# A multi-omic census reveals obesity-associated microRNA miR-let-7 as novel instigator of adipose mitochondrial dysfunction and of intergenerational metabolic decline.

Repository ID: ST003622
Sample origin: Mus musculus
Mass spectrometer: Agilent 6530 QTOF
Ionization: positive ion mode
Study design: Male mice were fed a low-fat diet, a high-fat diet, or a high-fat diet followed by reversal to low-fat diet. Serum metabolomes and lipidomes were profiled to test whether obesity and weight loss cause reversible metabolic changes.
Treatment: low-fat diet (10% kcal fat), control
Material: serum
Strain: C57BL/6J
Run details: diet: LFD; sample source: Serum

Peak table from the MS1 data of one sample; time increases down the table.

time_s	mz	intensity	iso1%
239	827.928	9.2e2	138
239	139.964	7.4e2	-
240	206.045	2.3e3	-
240	828.252	1.4e3	-
240	430.537	9.5e2	-
240	151.097	8.2e2	-
240	242.011	2.5e3	-
240	413.141	2.1e3	-
240	111.044	1.6e3	-
240	217.032	7.8e2	-
240	348.071	7.6e2	-
240	129.056	3.1e3	-
240	585.794	2.5e3	85
240	321.152	2.3e3	25
240	223.116	2.2e3	-
241	316.195	1.2e3	-
241	203.086	7.3e2	-
241	313.065	2.1e3	-
241	786.168	1.2e3	47
241	463.108	3.5e3	-
241	790.882	3.0e3	91
241	305.022	2.9e3	-
241	841.325	2.4e3	-
241	447.137	1.5e3	-
241	511.132	1.4e3	-
241	637.235	1.4e3	-
241	493.908	1.3e3	96
241	263.078	1.1e3	-
241	77.039	8.2e2	-
242	740.360	1.9e3	80
242	655.286	1.0e3	-
242	443.238	3.3e3	-
242	543.258	8.9e2	-
242	541.242	8.9e2	-
242	428.247	1.3e3	-
243	917.897	3.4e3	102
243	925.378	1.5e3	-
243	1012.943	1.5e3	95
243	921.416	1.1e3	-
243	612.933	1.0e3	-
243	1048.406	9.1e2	-
243	276.178	3.4e3	-
243	606.942	2.9e3	78
243	618.256	2.3e3	67
243	612.596	2.1e3	-
243	612.270	2.0e3	-
243	456.208	1.9e3	-
243	449.964	1.8e3	47
243	459.450	1.7e3	-
243	617.256	1.1e3	-
243	463.190	1.1e3	-
243	661.326	1.1e3	-
243	929.395	8.4e2	-
243	593.616	6.8e2	-
243	574.297	6.8e2	-
243	463.697	3.0e3	-
243	463.444	2.9e3	61
243	844.313	2.5e3	-
243	455.954	2.2e3	-
243	459.704	1.6e3	-
243	866.296	1.2e3	-
243	936.871	1.0e3	105
243	316.188	7.3e2	-
244	487.156	3.5e3	-
244	914.504	4.2e3	44
244	465.174	3.6e3	24
244	847.366	1.1e3	-
244	349.149	1.1e3	-
244	509.136	1.0e3	-
244	255.042	1.4e3	-
244	113.964	6.9e2	-
245	230.060	2.5e3	-
245	202.067	1.7e3	-
245	613.264	1.2e3	-
245	231.160	1.0e3	-
245	190.107	2.1e3	-
245	363.027	1.6e3	-
245	97.969	1.5e3	-
245	212.091	1.2e3	-
245	687.416	3.3e3	-
245	341.043	3.3e3	-
245	416.213	1.1e3	-
245	991.369	1.0e3	78
246	611.189	3.4e3	76
246	908.297	2.5e3	75
246	566.908	2.4e3	-
246	601.207	2.0e3	-
246	125.096	1.1e3	-
246	911.801	9.7e2	92
246	357.239	9.2e2	-
246	195.995	8.3e2	-
246	601.876	7.9e2	-
246	927.267	7.7e2	115
246	916.286	3.2e3	78
246	183.098	1.6e3	-
246	605.866	1.6e3	67
246	915.780	9.6e2	-
246	478.276	1.7e3	-
246	360.223	1.0e3	-
246	912.801	7.5e2	-
247	539.185	4.1e3	21
247	533.174	3.6e3	24
247	512.246	3.4e3	-
247	159.001	1.0e3	-
247	98.984	8.6e2	-
247	159.097	7.4e2	-
247	133.086	1.9e3	-
247	952.487	1.8e3	56
247	853.801	8.5e2	99
247	555.153	7.1e2	-
247	89.060	1.5e3	-
247	161.066	1.4e3	-
247	177.113	1.2e3	-
247	359.130	1.2e3	-
247	111.044	9.6e2	-
248	244.082	3.8e3	-
248	222.100	2.9e3	-
248	111.047	1.5e3	-
248	244.151	1.4e3	-
248	678.790	7.7e2	-
248	166.088	6.8e2	-
248	150.091	1.3e3	-
248	129.058	1.2e3	-
248	420.239	1.2e3	-
248	149.986	7.1e2	-
248	218.079	3.7e3	-
248	190.052	2.9e3	-
248	514.286	2.8e3	-
248	158.097	2.0e3	-
248	451.199	9.6e2	-
248	42.034	8.9e2	-
248	127.111	7.8e2	-
249	303.110	1.9e3	-
249	226.106	1.4e3	-
249	159.968	7.6e2	-
249	115.082	7.5e2	-
249	151.034	7.4e2	-
249	103.040	1.6e3	-
249	357.090	1.2e3	-
249	168.054	1.1e3	-
249	419.315	8.3e2	-
249	439.099	7.4e2	-
249	509.202	2.1e3	-
249	659.245	2.0e3	-
249	122.964	1.7e3	-
250	267.145	2.7e3	-
250	357.095	1.2e3	-
250	145.050	9.7e2	-
250	570.082	6.8e2	-
250	931.148	2.1e3	151
250	179.991	1.5e3	-
250	195.125	8.7e2	-
250	109.076	7.6e2	-
250	938.474	7.0e2	147
250	698.613	3.2e3	37
250	466.083	3.0e3	-
250	559.895	2.7e3	-
250	223.118	1.4e3	-
250	90.509	1.1e3	-
250	110.011	1.0e3	-
250	460.240	9.8e2	-
250	465.192	8.7e2	-
250	144.985	8.3e2	-
251	245.100	1.7e3	-
251	127.041	1.5e3	-
251	209.138	3.7e3	-
251	434.200	2.8e3	-
251	412.217	2.3e3	-
251	429.243	1.7e3	-
251	244.155	1.4e3	-
251	68.994	9.8e2	-
251	172.956	8.3e2	-
251	206.154	6.7e2	-
251	577.201	3.9e3	-
251	231.122	3.5e3	-
251	83.050	3.1e3	-
251	140.068	2.5e3	-
251	81.521	2.1e3	-
251	226.165	1.7e3	-
251	113.060	1.5e3	-
251	225.111	1.4e3	-
251	127.039	1.3e3	-
251	120.081	9.3e2	-
251	149.988	7.4e2	-
252	583.213	3.9e3	37
252	559.088	2.4e3	-
252	276.127	3.6e3	-
252	166.085	1.0e3	-
252	100.156	9.7e2	-
252	131.929	7.0e2	-
252	333.116	1.7e3	-
252	249.155	1.4e3	-
252	263.077	8.8e2	-
253	160.097	4.1e3	-
253	274.111	3.9e3	-
253	310.978	1.9e3	-
253	218.972	1.4e3	-
253	143.106	1.3e3	-
253	178.121	1.1e3	-
253	275.118	1.0e3	-
